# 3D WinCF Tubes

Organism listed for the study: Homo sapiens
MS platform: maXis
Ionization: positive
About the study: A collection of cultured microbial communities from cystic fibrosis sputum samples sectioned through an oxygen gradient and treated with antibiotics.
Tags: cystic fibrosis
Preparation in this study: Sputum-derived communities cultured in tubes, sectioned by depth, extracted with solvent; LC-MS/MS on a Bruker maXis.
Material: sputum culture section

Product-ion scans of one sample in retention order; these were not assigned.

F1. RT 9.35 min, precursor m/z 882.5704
mz: [109.0986, 144.0643, 162.0730, 165.0517, 165.1053, 180.1391, 207.9938, 230.1436, 292.7332, 301.9295, 305.9833, 311.2750, 312.2596, 313.0768, 314.1399, 339.3124, 340.1075, 355.3678, 377.1896, 402.1847, 406.3293, 453.1195, 519.2665, 520.3542, 526.3251, 527.3015, 549.4852, 550.4907, 576.5535, 604.5335, 607.5529, 627.4562, 842.1466, 879.5884, 880.6031, 882.5668]
intensity: [10, 10, 30, 8, 9, 9, 15, 10, 9, 9, 13, 9, 8, 8, 8, 8, 8, 8, 9, 11, 8, 11, 9, 9, 11, 9, 100, 29, 19, 8, 10, 13, 9, 8, 13, 8]

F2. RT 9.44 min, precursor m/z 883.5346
mz: [103.0450, 162.0730, 206.0177, 259.1369, 267.1141, 279.2370, 313.1683, 334.0909, 415.1756, 415.2476, 416.1807, 467.2769, 471.2337, 472.2381, 527.3010, 528.3010, 529.2988, 534.2903, 549.3415, 549.4873, 550.4907, 581.2360, 583.2428, 584.3707, 585.2541, 637.2887, 638.3120, 639.3072, 676.3526, 693.3650, 694.3613, 695.3607, 701.6429, 780.4999, 796.5683, 883.5335]
intensity: [5, 21, 8, 5, 9, 5, 5, 6, 6, 6, 11, 6, 11, 15, 8, 21, 12, 5, 5, 33, 21, 6, 8, 6, 5, 8, 10, 5, 9, 5, 6, 5, 6, 6, 5, 100]

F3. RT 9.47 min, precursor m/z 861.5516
mz: [110.0539, 124.0802, 139.1091, 154.0873, 184.0716, 220.1757, 259.1651, 267.1219, 271.2498, 316.3001, 351.1909, 415.1758, 416.1777, 463.3019, 464.3128, 471.2372, 471.3294, 472.2407, 527.2974, 528.3007, 563.2172, 575.5062, 576.5068, 577.5131, 581.2330, 583.3631, 605.5549, 619.2784, 637.3052, 638.2987, 639.2982, 675.3502, 675.6315, 676.3562, 693.3781, 716.5186]
intensity: [13, 13, 12, 12, 45, 16, 17, 25, 14, 17, 15, 100, 30, 41, 26, 90, 13, 24, 57, 57, 46, 67, 25, 19, 29, 16, 12, 27, 18, 15, 13, 15, 19, 13, 20, 12]

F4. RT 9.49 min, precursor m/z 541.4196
mz: [101.0655, 107.0430, 133.0612, 150.0907, 150.1106, 161.0577, 163.1080, 165.0485, 179.0663, 183.0623, 189.0514, 190.1183, 191.1226, 192.1354, 194.1118, 207.0626, 218.1094, 221.0385, 225.0733, 234.1089, 236.1316, 238.1049, 239.1136, 242.9187, 243.0830, 246.1060, 258.1379, 262.1061, 263.1068, 264.1205, 280.1112, 281.1349, 282.1370, 283.1302, 432.2461, 488.2908]
intensity: [16, 17, 17, 19, 17, 26, 31, 42, 34, 60, 14, 28, 17, 23, 19, 65, 15, 15, 74, 22, 18, 21, 14, 16, 14, 17, 14, 46, 14, 100, 15, 45, 17, 20, 15, 14]

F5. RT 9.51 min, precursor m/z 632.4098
mz: [152.1461, 177.0904, 193.0807, 216.1031, 233.0777, 248.1263, 249.1249, 251.0900, 251.1371, 264.1589, 266.1360, 267.1429, 281.2331, 285.0045, 288.1187, 290.1299, 293.1690, 294.1769, 299.0604, 300.0666, 308.1451, 355.0772, 356.0671, 357.0708, 414.2405, 463.3004, 477.3171, 518.2675, 520.2909, 572.3968, 573.3910, 574.4066, 575.3548, 627.8286, 630.3986, 632.4072]
intensity: [13, 14, 14, 18, 26, 35, 13, 17, 14, 18, 14, 19, 14, 26, 17, 20, 21, 13, 33, 16, 22, 16, 25, 28, 14, 22, 21, 14, 17, 22, 17, 18, 18, 15, 36, 100]

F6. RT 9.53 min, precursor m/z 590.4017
mz: [120.0716, 167.0239, 174.1296, 181.0559, 184.0687, 185.0697, 209.0748, 211.0051, 236.0647, 264.2658, 266.0995, 278.1766, 324.8199, 326.1576, 328.3404, 335.2090, 366.1514, 366.1855, 367.1325, 383.2512, 391.2766, 422.2210, 447.3282, 451.3480, 451.4283, 461.2725, 470.4229, 478.2780, 478.6895, 479.2635, 531.3898, 533.9820, 575.4653, 588.4608, 588.5486, 590.4009]
intensity: [7, 6, 8, 8, 7, 6, 6, 7, 7, 7, 7, 15, 7, 7, 7, 9, 8, 7, 8, 6, 6, 6, 7, 6, 6, 8, 6, 36, 7, 24, 7, 6, 7, 6, 7, 100]

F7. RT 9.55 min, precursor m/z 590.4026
mz: [104.1073, 132.0041, 153.0526, 156.1149, 163.0648, 163.1496, 177.0914, 181.0490, 182.0428, 199.1246, 209.0780, 219.1151, 222.1068, 253.0666, 254.0694, 278.1647, 297.1339, 310.3096, 335.2094, 366.1501, 366.2043, 391.2810, 392.2831, 392.3316, 402.1970, 407.8979, 478.2782, 479.2666, 480.2602, 483.9846, 491.3374, 546.4387, 587.4976, 587.5530, 588.5531, 590.4019]
intensity: [7, 8, 7, 7, 6, 7, 6, 6, 6, 9, 7, 6, 10, 9, 10, 7, 7, 9, 6, 10, 7, 6, 7, 7, 6, 6, 28, 32, 13, 6, 6, 7, 7, 9, 10, 100]

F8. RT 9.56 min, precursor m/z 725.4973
mz: [101.0656, 184.0697, 260.1617, 277.1520, 279.1632, 288.1570, 295.1653, 300.1554, 306.1692, 307.1718, 310.2065, 318.1702, 320.1914, 324.1788, 328.1567, 337.2716, 346.1636, 347.1686, 348.1714, 364.1776, 364.2354, 365.1734, 366.1877, 367.1861, 374.2350, 402.2328, 413.2989, 420.2380, 421.2436, 476.2964, 494.3128, 551.3680, 685.4363, 686.4346, 721.4458, 725.4973]
intensity: [11, 15, 13, 7, 7, 13, 6, 11, 39, 7, 6, 12, 8, 9, 19, 6, 100, 14, 8, 26, 11, 9, 24, 7, 8, 8, 7, 24, 10, 8, 9, 7, 31, 24, 6, 7]

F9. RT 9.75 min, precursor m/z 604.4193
mz: [81.0619, 121.0978, 133.0857, 135.1078, 147.1492, 152.0018, 153.0944, 155.0734, 180.0927, 234.0748, 235.1222, 241.1129, 267.1987, 301.1978, 303.1086, 362.0695, 363.2241, 373.2179, 375.2521, 391.2107, 448.3298, 474.3544, 475.3513, 477.3130, 492.2963, 495.3242, 496.2919, 502.3467, 503.3438, 504.3373, 504.4619, 541.4037, 570.3464, 587.4829, 601.4683, 604.4219]
intensity: [16, 14, 15, 14, 15, 18, 15, 19, 15, 15, 18, 15, 14, 16, 22, 14, 15, 15, 17, 15, 15, 22, 18, 17, 23, 14, 21, 19, 49, 30, 16, 16, 15, 15, 15, 100]

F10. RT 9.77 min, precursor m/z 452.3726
mz: [65.9545, 81.0643, 109.0959, 121.0931, 125.0573, 128.0484, 134.0898, 136.1074, 137.0893, 137.1107, 150.0871, 153.0496, 154.0480, 155.1028, 164.1059, 165.1078, 171.0033, 171.0652, 180.1058, 182.1147, 187.9501, 189.0129, 189.1648, 190.0150, 190.0771, 192.0965, 201.1237, 208.0958, 210.1104, 211.1239, 301.1382, 302.1463, 303.1394, 413.2646, 414.2657, 450.4158]
intensity: [5, 5, 10, 8, 15, 6, 8, 39, 9, 8, 24, 9, 5, 14, 16, 5, 16, 12, 5, 9, 5, 17, 5, 5, 6, 7, 5, 5, 35, 8, 47, 6, 5, 100, 17, 7]

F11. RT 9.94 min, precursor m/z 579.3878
mz: [81.0620, 109.0946, 116.0607, 116.1014, 120.0827, 124.0826, 149.1357, 157.1151, 158.9619, 164.9159, 179.0699, 184.0654, 189.1160, 205.0818, 207.0651, 218.1540, 219.1387, 246.8729, 248.1364, 262.1490, 263.1622, 267.0819, 268.3341, 307.1925, 312.3003, 314.2325, 362.7623, 403.9132, 465.2430, 467.2629, 468.2662, 523.3321, 535.3435, 576.3921, 577.3694, 579.3852]
intensity: [7, 8, 7, 7, 8, 8, 8, 8, 9, 7, 8, 8, 9, 8, 7, 7, 7, 8, 7, 9, 7, 7, 7, 7, 9, 8, 9, 7, 11, 26, 17, 11, 7, 8, 73, 100]

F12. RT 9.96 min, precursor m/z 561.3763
mz: [105.0282, 109.0593, 134.0585, 159.1172, 166.1262, 180.0687, 197.0737, 199.1022, 202.1513, 229.1678, 237.1094, 238.1119, 251.1325, 258.1140, 263.1299, 281.1338, 327.3315, 340.2874, 358.2782, 361.1170, 369.9493, 408.2927, 419.2166, 444.4366, 448.2794, 449.2458, 450.2175, 451.2616, 517.4747, 521.3820, 542.4265, 558.4089, 559.3784, 559.4422, 559.4601, 561.3737]
intensity: [13, 15, 16, 13, 17, 12, 27, 13, 15, 13, 39, 13, 13, 14, 13, 23, 16, 13, 17, 13, 13, 13, 13, 12, 19, 24, 13, 13, 17, 15, 13, 13, 15, 25, 19, 100]
